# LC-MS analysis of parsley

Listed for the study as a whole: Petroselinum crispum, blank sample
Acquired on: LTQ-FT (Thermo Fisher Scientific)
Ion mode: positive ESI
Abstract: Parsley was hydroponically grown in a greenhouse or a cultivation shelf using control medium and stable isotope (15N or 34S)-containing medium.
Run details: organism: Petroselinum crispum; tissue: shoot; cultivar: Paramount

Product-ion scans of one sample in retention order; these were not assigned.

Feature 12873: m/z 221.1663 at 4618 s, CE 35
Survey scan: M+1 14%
# mass/charge  I(rel)
104.9409  23
122.9660  100

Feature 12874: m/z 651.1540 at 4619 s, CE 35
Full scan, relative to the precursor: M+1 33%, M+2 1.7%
# mass/charge  I(rel)
271.0582  100
403.2391  3
433.0293  5
475.1132  3
519.0250  60
565.0484  4

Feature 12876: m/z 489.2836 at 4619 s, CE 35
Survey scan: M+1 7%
# mass/charge  I(rel)
147.0354  31
165.0605  3
215.1783  24
221.0571  18
233.1057  21
235.1936  5
251.1982  25
269.2309  4
271.2415  3
307.2394  12
325.2491  100
443.2318  4
453.2487  6
471.2780  81

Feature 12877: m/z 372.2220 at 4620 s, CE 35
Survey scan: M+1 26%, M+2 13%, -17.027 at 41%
# mass/charge  I(rel)
133.9767  5
187.0532  4
235.0776  3
254.2388  4
283.2266  85
286.3425  5
295.2424  3
312.1413  7
312.7468  6
321.8596  3
353.1764  11
354.3713  100
355.2000  18
363.9654  5

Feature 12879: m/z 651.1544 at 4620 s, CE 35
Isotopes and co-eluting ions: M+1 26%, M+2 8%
# mass/charge  I(rel)
271.0924  100
403.1868  2
433.1364  4
475.3007  2
518.5963  2
519.1993  55
565.0879  4

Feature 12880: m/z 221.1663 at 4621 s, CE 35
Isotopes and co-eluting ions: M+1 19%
# mass/charge  I(rel)
105.0457  25
122.9980  100
193.0702  2

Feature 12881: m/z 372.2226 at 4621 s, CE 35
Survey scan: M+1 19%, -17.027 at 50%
# mass/charge  I(rel)
132.9191  8
181.1455  3
255.2700  5
266.0733  3
267.2487  4
272.9545  3
283.2954  100
300.3199  4
312.3839  14
328.3025  6
353.7528  17
354.4022  57
355.0987  22
363.2213  7

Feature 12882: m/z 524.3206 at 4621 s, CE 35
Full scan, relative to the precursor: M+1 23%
# mass/charge  I(rel)
195.1533  18
270.7819  18
329.0399  20
420.2367  21
446.1944  33
463.1904  18
464.2692  34
470.6658  18
488.8555  44
489.4921  28
505.5583  30
506.3986  100
507.2328  75
515.3886  30

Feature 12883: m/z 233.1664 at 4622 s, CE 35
# mass/charge  I(rel)
84.9957  3
104.9662  59
122.9506  100
128.9601  3
149.0664  17
191.0013  2
211.9863  5
215.1340  5

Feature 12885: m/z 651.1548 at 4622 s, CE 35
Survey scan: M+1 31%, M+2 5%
# mass/charge  I(rel)
271.0566  100
403.2358  3
433.0074  5
475.1418  3
519.0825  61
565.1730  5

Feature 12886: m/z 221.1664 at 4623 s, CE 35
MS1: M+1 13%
# mass/charge  I(rel)
104.9426  24
122.9284  100
192.9908  3

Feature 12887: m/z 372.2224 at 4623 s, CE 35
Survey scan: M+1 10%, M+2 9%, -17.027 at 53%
# mass/charge  I(rel)
122.8544  4
132.9753  4
189.0361  5
192.7803  4
221.2531  10
283.2693  100
309.0366  19
311.3702  4
326.9845  5
341.1773  5
344.3746  10
352.8201  4
354.2923  65
355.1110  9

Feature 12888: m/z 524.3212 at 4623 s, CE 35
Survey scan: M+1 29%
# mass/charge  I(rel)
249.2887  11
312.2112  11
366.2968  14
375.0815  17
392.4286  15
405.3297  15
419.2863  17
476.5490  13
486.4236  21
488.3438  45
489.0846  23
496.8969  13
506.2425  100
507.3380  46

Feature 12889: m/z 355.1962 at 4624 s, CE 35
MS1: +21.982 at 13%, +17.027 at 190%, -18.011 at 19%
# mass/charge  I(rel)
225.2065  4
267.0840  3
271.3323  3
277.3167  4
296.1765  3
313.3357  27
314.3579  9
319.3644  3
323.0256  3
326.3846  85
327.4018  28
331.7052  8
336.3972  21
337.3004  100

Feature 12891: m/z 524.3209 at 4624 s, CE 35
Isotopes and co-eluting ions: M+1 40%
# mass/charge  I(rel)
152.1850  11
269.2838  16
282.2986  15
390.2526  12
404.0875  11
436.4886  17
445.7271  20
447.4656  11
465.4409  11
488.2599  32
489.3276  56
505.5125  39
506.5733  100
507.3291  18

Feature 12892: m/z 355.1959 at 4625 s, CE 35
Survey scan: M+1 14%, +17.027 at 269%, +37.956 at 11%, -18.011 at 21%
# mass/charge  I(rel)
137.0437  4
190.8335  2
203.0638  3
224.9837  2
257.0898  3
267.1374  7
297.3445  5
309.2013  5
313.2241  25
314.0041  12
330.9417  4
331.9543  5
336.2328  21
337.3066  100

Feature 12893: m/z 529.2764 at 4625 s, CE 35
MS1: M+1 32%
# mass/charge  I(rel)
365.2460  100
366.3190  2
455.2686  3

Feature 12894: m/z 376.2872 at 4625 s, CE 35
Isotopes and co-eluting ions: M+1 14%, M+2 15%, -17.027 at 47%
# mass/charge  I(rel)
153.0464  10
169.0488  32
245.1520  16
255.2788  20
283.0082  8
287.1390  100
305.2247  12
330.4087  12
331.3314  9
333.2514  17
346.3044  8
354.4193  7
358.0097  21
358.6967  56

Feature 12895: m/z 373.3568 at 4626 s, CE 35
# mass/charge  I(rel)
164.9500  31
176.9953  18
183.0855  13
187.1495  72
196.9729  9
205.0949  33
275.1491  12
284.1646  25
317.1449  9
327.2436  15
341.2346  18
355.2452  100
356.2091  12
364.0332  8

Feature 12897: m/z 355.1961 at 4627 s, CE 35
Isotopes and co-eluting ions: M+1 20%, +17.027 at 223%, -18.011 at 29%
# mass/charge  I(rel)
193.1522  3
239.2848  6
267.0696  15
279.1639  4
281.2199  3
297.1096  5
313.0928  17
314.2079  12
319.0234  4
326.3591  77
327.3294  40
331.0140  10
331.9203  3
337.2704  100

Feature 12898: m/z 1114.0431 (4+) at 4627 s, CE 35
# mass/charge  I(rel)
1039.2196  58
1076.2456  52
1080.7566  55
1131.9800  23
1248.7981  36
1281.4307  37
1320.0198  24
1385.3944  24
1390.7755  64
1391.5927  49
1429.6158  63
1440.9218  100
1754.1454  41
1872.0602  30

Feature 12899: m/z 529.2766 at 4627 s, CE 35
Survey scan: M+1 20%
# mass/charge  I(rel)
365.2595  100

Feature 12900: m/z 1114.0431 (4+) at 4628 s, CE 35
# mass/charge  I(rel)
1036.2681  32
1039.3962  31
1043.1658  42
1075.6295  21
1079.9585  22
1080.8154  26
1163.8101  33
1169.4783  27
1218.8289  20
1281.1752  26
1391.0132  100
1429.9263  34
1440.5286  20
1828.3495  23

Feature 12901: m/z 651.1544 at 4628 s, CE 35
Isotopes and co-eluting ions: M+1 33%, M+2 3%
# mass/charge  I(rel)
271.1723  100
272.1640  67
314.2924  2
403.1113  2
404.1811  4
433.0120  4
434.1115  7
519.0987  22
520.0836  82
566.2090  6
633.5470  2

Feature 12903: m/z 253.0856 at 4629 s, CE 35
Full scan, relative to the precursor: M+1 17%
# mass/charge  I(rel)
102.9864  3
128.9250  8
151.0070  100
152.0787  4
167.0156  5
169.2093  3
176.8985  3
179.0876  7
197.0523  4
207.1039  7
216.9996  6
225.1751  14
235.1184  21
238.0894  15

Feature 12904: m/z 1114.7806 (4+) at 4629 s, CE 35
# mass/charge  I(rel)
1074.0049  20
1075.9844  52
1080.5161  100
1081.3357  22
1125.9237  21
1191.2162  24
1242.1797  19
1325.7972  19
1336.0040  37
1342.1991  17
1390.8685  55
1440.3345  29
1601.2646  19
1696.7438  24

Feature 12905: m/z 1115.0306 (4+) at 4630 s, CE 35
# mass/charge  I(rel)
1043.5911  36
1076.2073  23
1080.6031  100
1190.7896  22
1191.4771  31
1231.9564  24
1281.4573  31
1316.6182  23
1373.6023  26
1391.0009  31
1391.6123  43
1430.2588  21
1440.5804  36
1611.2360  25

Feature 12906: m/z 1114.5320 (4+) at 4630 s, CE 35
# mass/charge  I(rel)
1019.6934  18
1076.0275  100
1080.5891  65
1169.5295  50
1170.9626  25
1190.6870  46
1270.1118  18
1372.8568  29
1385.3215  21
1390.6490  24
1428.9681  36
1433.8473  23
1440.2010  45
1904.8850  21

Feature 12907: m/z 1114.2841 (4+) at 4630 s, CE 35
# mass/charge  I(rel)
711.4575  26
1079.9913  100
1191.1865  31
1265.5923  26
1281.2676  25
1341.3616  90
1390.3759  40
1391.1001  26
1394.8414  22
1439.7078  25
1449.0446  20
1553.0936  24
1610.5287  29
1871.3881  22

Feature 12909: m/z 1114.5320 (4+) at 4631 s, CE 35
# mass/charge  I(rel)
1039.0616  28
1075.4847  33
1080.1703  65
1163.4583  25
1242.4899  25
1281.0162  44
1325.5012  29
1341.9171  26
1390.8599  100
1429.9900  23
1439.8774  39
1610.7257  26
1697.2380  21
1827.1720  27

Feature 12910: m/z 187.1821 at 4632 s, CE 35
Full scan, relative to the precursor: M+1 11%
# mass/charge  I(rel)
71.0143  4
74.9928  3
88.9880  10
99.0480  2
117.0037  100
145.0247  6

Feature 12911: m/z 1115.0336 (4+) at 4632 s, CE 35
# mass/charge  I(rel)
1076.2524  86
1080.9285  100
1191.0428  15
1248.6334  15
1280.7686  18
1325.6023  14
1385.1130  33
1391.2587  62
1421.2201  14
1440.5743  58
1611.8203  13
1753.8645  19
1754.7567  14
1828.5795  15

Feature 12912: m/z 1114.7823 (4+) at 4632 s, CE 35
# mass/charge  I(rel)
1043.2832  26
1043.8848  36
1076.1785  88
1080.4348  90
1134.0227  31
1231.2761  33
1248.2395  29
1325.6162  32
1385.2750  32
1390.7651  100
1391.5223  53
1440.4078  64
1753.8461  31
1754.4694  25

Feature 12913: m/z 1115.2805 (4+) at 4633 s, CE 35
# mass/charge  I(rel)
1043.9851  28
1076.5386  100
1078.4503  23
1080.9133  69
1163.9666  33
1192.0295  28
1237.2682  27
1315.8861  22
1342.3495  31
1382.2758  41
1385.4257  23
1391.5138  75
1441.0608  77
1754.1737  26

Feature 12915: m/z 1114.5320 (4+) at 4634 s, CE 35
# mass/charge  I(rel)
1032.5181  12
1038.9189  32
1043.4669  12
1075.8356  31
1080.5642  42
1190.1323  16
1192.0089  14
1213.0010  12
1286.7913  18
1335.4681  18
1391.0153  100
1434.1165  13
1439.9202  30
1696.4752  26

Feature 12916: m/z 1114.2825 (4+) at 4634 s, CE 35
# mass/charge  I(rel)
515.9182  18
986.3948  18
997.6167  14
1070.5535  17
1075.6425  100
1080.2056  61
1131.2654  19
1247.5713  21
1280.5236  50
1390.6887  61
1437.9938  23
1439.5024  43
1457.2184  14
1827.6783  23

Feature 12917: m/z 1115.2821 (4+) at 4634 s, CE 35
# mass/charge  I(rel)
1043.8164  24
1076.5668  78
1080.9758  100
1170.2469  24
1281.5604  25
1326.4041  26
1391.3922  60
1391.9999  19
1431.3335  21
1441.0071  52
1504.4155  21
1554.2588  22
1647.6069  31
1754.5504  37

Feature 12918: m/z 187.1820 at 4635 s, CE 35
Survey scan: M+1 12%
# mass/charge  I(rel)
71.0239  4
88.9271  12
116.9646  100
145.0321  5

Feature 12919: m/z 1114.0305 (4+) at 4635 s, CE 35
# mass/charge  I(rel)
898.0270  35
961.9045  37
983.2932  26
1025.5675  36
1043.0496  85
1189.3972  57
1258.4492  100
1314.8612  94
1341.1257  80
1344.0452  45
1373.0708  66
1390.7386  85
1439.4757  84
1994.5833  44

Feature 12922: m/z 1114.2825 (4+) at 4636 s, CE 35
# mass/charge  I(rel)
1036.2004  40
1060.5416  28
1069.3142  37
1070.0422  31
1074.1782  42
1075.7308  66
1080.1713  53
1190.5410  38
1325.1095  74
1341.0959  43
1348.7164  40
1390.4373  100
1440.0907  42
1827.3762  88

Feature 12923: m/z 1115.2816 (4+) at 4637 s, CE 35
# mass/charge  I(rel)
1044.1708  20
1076.4091  67
1078.9639  18
1080.9601  100
1191.4167  27
1281.0088  30
1326.0122  20
1342.2340  17
1373.7423  21
1391.3947  64
1392.0707  53
1431.1234  24
1505.0782  16
1754.9358  36

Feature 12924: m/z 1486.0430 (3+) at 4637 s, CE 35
# mass/charge  I(rel)
1390.4297  27
1391.1426  76
1429.9301  20
1439.9314  48
1440.6812  100
1553.4170  17
1611.6638  19
1646.9983  28
1696.8849  30
1753.6898  72
1754.3376  49
1827.0836  26
1827.9747  41
1872.0529  19

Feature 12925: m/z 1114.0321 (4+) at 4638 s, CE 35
# mass/charge  I(rel)
664.3544  26
751.3460  21
991.4309  24
1034.8137  19
1076.7821  100
1077.4285  25
1091.8937  37
1095.4838  43
1390.4288  38
1429.0919  39
1439.5106  39
1515.0349  38
1610.0341  48
1919.6028  30

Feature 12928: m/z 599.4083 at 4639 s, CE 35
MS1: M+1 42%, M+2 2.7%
# mass/charge  I(rel)
203.1421  13
221.1154  100
247.1989  9
287.2886  7
299.2020  13
365.4006  9
373.3787  7
391.3099  36
401.3998  6
419.4026  18
427.2618  25
507.3991  42
563.3734  7
581.4847  45

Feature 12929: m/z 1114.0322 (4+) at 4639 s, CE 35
# mass/charge  I(rel)
401.1536  14
572.2577  16
647.4689  22
835.5457  16
938.7227  19
966.1133  100
1012.9087  21
1044.1144  45
1096.7238  17
1181.4570  83
1478.8903  21
1553.4021  16
1610.0240  56
1696.0067  71

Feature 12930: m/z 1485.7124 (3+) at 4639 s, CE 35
# mass/charge  I(rel)
1258.8225  12
1390.6234  100
1439.7493  47
1440.4089  34
1646.1219  13
1646.9993  12
1696.2167  14
1697.1998  15
1698.1324  15
1753.3436  55
1754.3259  20
1826.9169  12
1827.6530  52
1828.2592  13

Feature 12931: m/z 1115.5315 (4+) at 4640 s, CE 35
# mass/charge  I(rel)
947.4570  20
1072.2181  30
1076.8101  46
1081.1526  100
1081.9855  21
1314.8209  23
1320.4478  19
1326.5901  14
1342.5751  24
1365.2535  16
1391.8981  66
1648.1934  18
1755.6584  17
1828.9138  27

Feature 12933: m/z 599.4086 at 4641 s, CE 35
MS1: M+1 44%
# mass/charge  I(rel)
203.1998  13
209.1467  7
211.1092  7
221.1919  100
247.2285  8
299.2465  15
365.3750  9
391.3755  41
419.3810  16
427.4116  23
441.4293  7
507.2907  43
563.3672  8
581.3351  49

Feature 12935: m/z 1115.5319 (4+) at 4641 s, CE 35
# mass/charge  I(rel)
1039.9967  26
1044.8828  41
1076.5768  89
1077.7139  21
1080.8282  34
1081.5148  67
1164.4615  26
1281.9854  25
1374.2991  21
1386.0294  39
1391.9857  100
1441.1901  40
1754.9611  29
1828.7648  26

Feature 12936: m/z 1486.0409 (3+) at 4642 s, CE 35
# mass/charge  I(rel)
1391.0227  48
1429.9559  28
1440.2449  100
1610.8334  23
1647.0392  22
1696.4529  30
1697.1029  13
1753.8708  39
1754.8894  13
1827.4503  32
1828.2186  17
1871.5524  23
1872.5531  14
1929.7323  10

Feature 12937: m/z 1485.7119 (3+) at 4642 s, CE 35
# mass/charge  I(rel)
1315.5138  8
1372.8942  8
1390.6348  31
1428.3771  8
1429.4513  20
1439.8381  100
1611.0160  16
1646.2919  17
1647.0063  8
1753.4375  38
1754.0983  12
1827.0873  38
1827.9622  12
1871.2606  18

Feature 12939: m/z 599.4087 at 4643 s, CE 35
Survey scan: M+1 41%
# mass/charge  I(rel)
203.1221  12
209.1766  6
211.1826  6
221.1049  100
247.1732  9
299.1940  12
365.3269  10
373.3424  6
391.2849  36
419.3816  13
427.3553  22
507.4083  41
563.3786  8
581.3962  39

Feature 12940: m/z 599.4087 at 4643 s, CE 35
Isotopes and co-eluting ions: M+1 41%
# mass/charge  I(rel)
203.1756  14
221.0610  100
222.0927  50
374.3951  10
391.2402  24
392.4030  34
420.3948  13
428.2938  20
507.2996  12
508.3688  48
526.4457  12
544.3366  10
564.4019  18
582.3675  69

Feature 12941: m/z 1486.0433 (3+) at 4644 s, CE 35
# mass/charge  I(rel)
1382.0479  18
1390.9988  76
1391.8085  18
1429.8254  29
1430.9766  16
1440.1149  41
1440.7244  100
1646.4240  20
1696.6224  31
1697.3269  30
1753.5612  59
1754.4600  15
1827.9762  46
1871.8671  23

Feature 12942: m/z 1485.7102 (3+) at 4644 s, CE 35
# mass/charge  I(rel)
1332.1178  15
1390.3979  34
1391.0701  22
1429.3737  15
1433.9176  18
1440.0028  100
1553.3461  22
1610.4685  17
1646.6086  39
1752.9458  31
1753.9086  42
1827.1110  24
1828.2328  28
1871.1547  16

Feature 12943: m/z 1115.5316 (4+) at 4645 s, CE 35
# mass/charge  I(rel)
1044.2454  27
1076.6312  49
1080.8148  40
1081.4452  100
1082.2325  25
1164.1445  25
1191.9225  20
1314.7858  21
1336.6907  30
1391.8605  97
1392.7841  27
1431.0887  26
1440.7429  18
1755.7059  28

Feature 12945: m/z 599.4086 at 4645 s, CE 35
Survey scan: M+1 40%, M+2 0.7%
# mass/charge  I(rel)
203.0296  16
221.1268  100
222.0720  40
391.3962  19
392.4091  36
420.2695  14
427.3546  13
428.3408  19
507.7222  21
508.4413  32
526.3124  9
564.3660  14
581.8567  11
582.5228  67

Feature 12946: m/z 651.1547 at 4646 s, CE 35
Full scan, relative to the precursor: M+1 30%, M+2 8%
# mass/charge  I(rel)
271.1246  100
403.2859  2
433.0764  5
475.1634  3
518.6197  6
519.2298  54
565.1434  6

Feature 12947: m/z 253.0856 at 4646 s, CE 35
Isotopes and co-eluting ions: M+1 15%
# mass/charge  I(rel)
102.9535  3
128.9987  11
150.9961  100
167.1738  3
179.1064  4
183.1578  3
195.2238  3
197.0192  8
207.0794  3
211.1505  2
217.0105  4
225.1551  16
235.0711  15
238.1033  17

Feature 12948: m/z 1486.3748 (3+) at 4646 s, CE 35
# mass/charge  I(rel)
1391.0745  91
1391.8795  25
1429.9369  29
1430.6625  27
1434.7529  28
1440.6973  95
1610.8021  32
1611.7253  21
1697.5973  51
1754.1528  69
1754.7968  66
1828.1793  100
1872.3107  41
1872.9124  22

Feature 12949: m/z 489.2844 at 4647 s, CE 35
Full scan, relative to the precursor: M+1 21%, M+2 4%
# mass/charge  I(rel)
147.0307  19
215.2301  18
221.1381  10
233.2410  17
235.0671  3
251.1867  22
269.0384  5
271.3048  2
289.2066  13
307.1822  8
325.3049  100
453.3153  2
471.2971  60

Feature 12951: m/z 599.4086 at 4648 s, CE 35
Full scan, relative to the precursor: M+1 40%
# mass/charge  I(rel)
203.0543  17
221.0820  100
222.1066  69
299.3329  17
300.2585  13
392.3442  43
419.2787  15
420.3836  22
428.4089  26
507.6807  10
508.4592  52
564.3353  11
581.9002  18
582.6039  71

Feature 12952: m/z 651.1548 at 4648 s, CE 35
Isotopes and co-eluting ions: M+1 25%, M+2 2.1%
# mass/charge  I(rel)
271.0459  100
403.1934  3
433.1216  5
475.0854  4
519.1154  62
565.1633  5

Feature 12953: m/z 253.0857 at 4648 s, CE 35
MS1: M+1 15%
# mass/charge  I(rel)
128.9912  11
151.0374  100
151.9704  2
167.0434  4
179.0298  3
185.0981  5
194.9952  3
197.0374  7
207.1095  5
211.1994  3
225.2114  16
235.1708  17
238.1398  19

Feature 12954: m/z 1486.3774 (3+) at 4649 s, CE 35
# mass/charge  I(rel)
1341.8309  15
1391.3219  82
1434.5798  19
1440.5208  100
1441.5159  22
1554.3541  22
1696.9110  20
1697.9531  16
1754.4865  77
1755.1897  20
1827.8771  23
1828.7219  26
1872.0735  24
1872.6887  44

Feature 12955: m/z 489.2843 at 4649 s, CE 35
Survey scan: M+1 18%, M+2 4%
# mass/charge  I(rel)
146.8861  19
164.8276  3
215.1616  15
221.0478  17
233.1689  10
251.1765  28
269.2482  4
289.3254  10
307.3241  8
325.2393  100
453.3338  2
471.2630  52

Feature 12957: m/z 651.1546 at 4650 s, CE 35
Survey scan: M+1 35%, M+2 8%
# mass/charge  I(rel)
271.1011  100
403.2195  2
433.1221  6
475.1721  4
519.1586  67
564.9835  5

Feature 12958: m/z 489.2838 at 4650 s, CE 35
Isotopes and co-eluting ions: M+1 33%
# mass/charge  I(rel)
147.0513  14
165.0414  4
215.2382  14
221.2193  12
233.1811  15
251.2469  21
269.0121  7
289.3210  12
307.2776  7
325.1866  100
471.3510  43

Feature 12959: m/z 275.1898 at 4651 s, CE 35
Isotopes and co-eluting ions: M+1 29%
# mass/charge  I(rel)
144.9729  100
163.0657  69
257.1033  38

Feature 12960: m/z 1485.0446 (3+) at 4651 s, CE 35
# mass/charge  I(rel)
1315.9971  16
1391.2227  14
1425.5454  14
1430.0822  35
1430.9025  13
1440.7725  56
1504.1641  14
1697.2351  66
1753.2625  12
1754.5833  100
1827.9855  15
1828.6985  18
1871.8346  13
1872.5593  37

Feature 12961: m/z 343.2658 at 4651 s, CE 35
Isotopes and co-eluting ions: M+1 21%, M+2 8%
# mass/charge  I(rel)
282.3019  5
307.1555  4
314.3607  9
325.1766  100

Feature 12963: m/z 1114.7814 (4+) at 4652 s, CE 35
# mass/charge  I(rel)
1075.8939  100
1076.6216  37
1080.6797  68
1081.9595  40
1131.4603  40
1163.7781  72
1280.9541  43
1342.0253  65
1364.0087  41
1381.6111  64
1391.2501  95
1440.3922  78
1697.8058  52
1828.1869  69

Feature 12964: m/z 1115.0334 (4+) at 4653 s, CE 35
# mass/charge  I(rel)
1073.4398  15
1076.3331  63
1080.9908  52
1191.2920  42
1280.9448  22
1281.6057  20
1342.0645  13
1385.2467  25
1391.2953  100
1440.8314  38
1611.6669  18
1697.5364  25
1754.4366  20
1873.5590  15

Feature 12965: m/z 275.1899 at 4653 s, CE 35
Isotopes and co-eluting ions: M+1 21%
# mass/charge  I(rel)
144.9790  100
163.0500  70
257.1758  32

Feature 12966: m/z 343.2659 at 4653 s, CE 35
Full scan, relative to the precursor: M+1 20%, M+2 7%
# mass/charge  I(rel)
282.0193  5
307.1513  3
314.3344  8
325.2071  100

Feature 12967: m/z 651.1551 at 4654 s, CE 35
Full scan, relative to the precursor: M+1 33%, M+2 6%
# mass/charge  I(rel)
270.9976  100
272.0805  93
403.0677  3
404.2312  2
432.9975  4
434.2042  5
440.2463  2
476.1643  3
502.1992  5
519.1255  25
520.2137  93
566.0376  4

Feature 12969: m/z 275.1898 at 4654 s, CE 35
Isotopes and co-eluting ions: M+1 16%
# mass/charge  I(rel)
144.9984  100
163.0353  67
257.0997  35

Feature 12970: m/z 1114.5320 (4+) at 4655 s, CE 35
# mass/charge  I(rel)
1043.6619  25
1076.0406  54
1080.2323  100
1133.7217  37
1191.2334  32
1231.8291  24
1242.4375  28
1281.0406  24
1390.7622  71
1434.3182  23
1610.6024  48
1753.5172  44
1828.7484  32
1871.5526  40

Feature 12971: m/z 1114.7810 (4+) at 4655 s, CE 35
# mass/charge  I(rel)
1076.0427  100
1080.2927  39
1080.9545  77
1190.9211  49
1191.8423  39
1242.7826  46
1280.9653  37
1391.1218  60
1430.2438  36
1439.9371  48
1514.3204  40
1595.3910  59
1697.0795  38
1753.6383  39

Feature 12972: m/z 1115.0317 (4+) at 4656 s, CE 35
# mass/charge  I(rel)
1043.9805  50
1071.6438  58
1076.2529  57
1080.9142  100
1081.7915  45
1248.4414  59
1281.3730  54
1336.1163  62
1372.8656  40
1391.2051  60
1430.0555  57
1503.9672  37
1697.0426  41
1754.2780  40

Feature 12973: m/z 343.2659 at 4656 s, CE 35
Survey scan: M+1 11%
# mass/charge  I(rel)
282.3503  3
307.2200  3
314.3733  9
325.2810  100

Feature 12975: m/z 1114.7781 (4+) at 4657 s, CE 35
# mass/charge  I(rel)
987.8909  38
1076.3058  81
1080.5889  100
1191.1611  55
1265.3108  34
1341.9398  53
1369.6986  30
1379.3447  29
1385.3536  41
1391.1454  62
1440.7980  37
1554.2140  31
1611.7386  30
1827.8278  68

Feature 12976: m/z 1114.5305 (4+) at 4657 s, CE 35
# mass/charge  I(rel)
1075.5059  50
1076.3181  40
1079.5203  51
1080.5128  48
1082.1180  36
1190.5737  51
1191.5437  34
1213.2255  100
1219.0211  47
1341.9319  35
1391.0531  34
1439.6718  45
1440.3494  61
1696.8973  39

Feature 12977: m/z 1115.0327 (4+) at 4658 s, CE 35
# mass/charge  I(rel)
674.9777  28
1032.6072  32
1076.2151  30
1077.2494  31
1080.8054  100
1081.5028  27
1191.4227  28
1316.0353  20
1342.1998  38
1391.0848  20
1391.8000  25
1754.4081  32
1828.8907  20
1872.4104  35

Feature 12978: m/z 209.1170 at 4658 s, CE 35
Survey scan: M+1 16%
# mass/charge  I(rel)
168.0301  43
177.0238  8
181.0276  13
194.0087  100

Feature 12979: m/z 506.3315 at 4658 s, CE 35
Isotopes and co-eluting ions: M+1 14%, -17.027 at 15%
# mass/charge  I(rel)
207.1593  48
221.2710  25
256.1298  90
261.1125  23
298.2308  24
299.2471  22
302.1234  33
327.3167  54
328.3538  24
419.9760  33
447.7826  46
470.8943  83
488.0963  100
488.9676  45

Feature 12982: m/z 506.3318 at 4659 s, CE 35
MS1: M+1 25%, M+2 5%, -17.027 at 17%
# mass/charge  I(rel)
151.1077  42
164.1319  45
256.2209  73
270.2899  43
301.1464  40
313.1723  48
327.1444  67
371.0853  78
434.7186  50
448.1072  65
461.2036  58
471.5438  100
488.2431  74
489.0712  80

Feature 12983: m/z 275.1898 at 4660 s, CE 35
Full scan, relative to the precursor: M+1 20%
# mass/charge  I(rel)
144.9968  100
145.9948  92
163.0181  70
164.0136  61
257.1088  14
258.1494  56

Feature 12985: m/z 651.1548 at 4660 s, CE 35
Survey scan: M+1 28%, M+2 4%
# mass/charge  I(rel)
271.0519  100
272.1144  97
403.2546  2
404.1761  3
434.2493  7
476.2858  3
502.2191  2
519.1629  29
520.1472  89
565.3761  3
566.2025  6
608.0004  3
633.7654  5

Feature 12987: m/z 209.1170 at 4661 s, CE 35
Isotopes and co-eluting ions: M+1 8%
# mass/charge  I(rel)
168.0384  42
177.0749  8
181.0643  13
194.0560  100

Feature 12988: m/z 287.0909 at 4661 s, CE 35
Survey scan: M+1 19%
# mass/charge  I(rel)
200.9876  4
202.2118  7
202.9628  100
